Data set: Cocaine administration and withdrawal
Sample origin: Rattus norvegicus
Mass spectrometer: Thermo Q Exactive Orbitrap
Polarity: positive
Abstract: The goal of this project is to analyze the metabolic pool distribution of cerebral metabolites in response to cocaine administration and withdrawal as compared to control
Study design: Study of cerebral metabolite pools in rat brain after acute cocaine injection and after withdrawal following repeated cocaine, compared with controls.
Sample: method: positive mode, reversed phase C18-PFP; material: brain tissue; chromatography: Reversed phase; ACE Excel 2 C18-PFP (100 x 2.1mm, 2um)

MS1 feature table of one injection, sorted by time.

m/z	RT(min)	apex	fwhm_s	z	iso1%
278.0	6.27	2.8e4	11	-	-
198.0	6.28	1.2e5	14	-	-
286.4	6.28	3.7e4	5	-	-
172.2	6.28	9.7e4	5	-	-
268.8	6.28	5.1e4	5	-	-
304.0	6.28	3.5e4	14	-	-
294.1	6.28	3.1e4	12	-	-
235.0	6.28	2.9e4	25	-	-
227.1	6.28	2.7e4	14	-	-
221.1	6.30	3.2e4	14	-	-
219.0	6.30	2.7e4	25	-	-
300.0	6.30	4.7e4	10	-	-
123.2	6.30	3.7e4	15	-	-
280.9	6.30	3.0e4	6	-	-
252.1	6.30	2.7e4	10	-	-
212.0	6.31	7.3e4	10	-	-
295.8	6.31	5.6e4	6	-	-
193.3	6.31	5.1e4	9	-	-
220.1	6.31	4.7e4	12	-	-
206.9	6.31	4.6e4	6	-	-
202.0	6.31	4.4e4	50	-	-
216.2	6.31	4.0e4	9	-	-
279.0	6.31	3.5e4	25	-	-
279.9	6.31	3.1e4	7	-	-
285.9	6.31	3.1e4	5	-	-
286.9	6.31	2.8e4	6	-	-
250.0	6.31	2.8e4	10	-	-
246.0	6.32	3.4e4	7	-	-
282.0	6.32	3.1e4	6	-	-
275.9	6.32	2.6e4	16	-	-
294.9	6.32	8.2e4	4	-	-
225.0	6.32	2.9e4	21	-	-
210.9	6.33	5.8e4	27	-	-
308.9	6.33	3.3e4	15	-	-
309.8	6.33	3.0e4	8	-	-
209.1	6.34	5.7e4	3	-	-
98.0	6.34	4.3e4	16	-	-
95.7	6.46	9.7e4	4	-	-
209.2	6.48	6.7e4	16	-	-
95.4	6.54	3.5e4	8	-	-
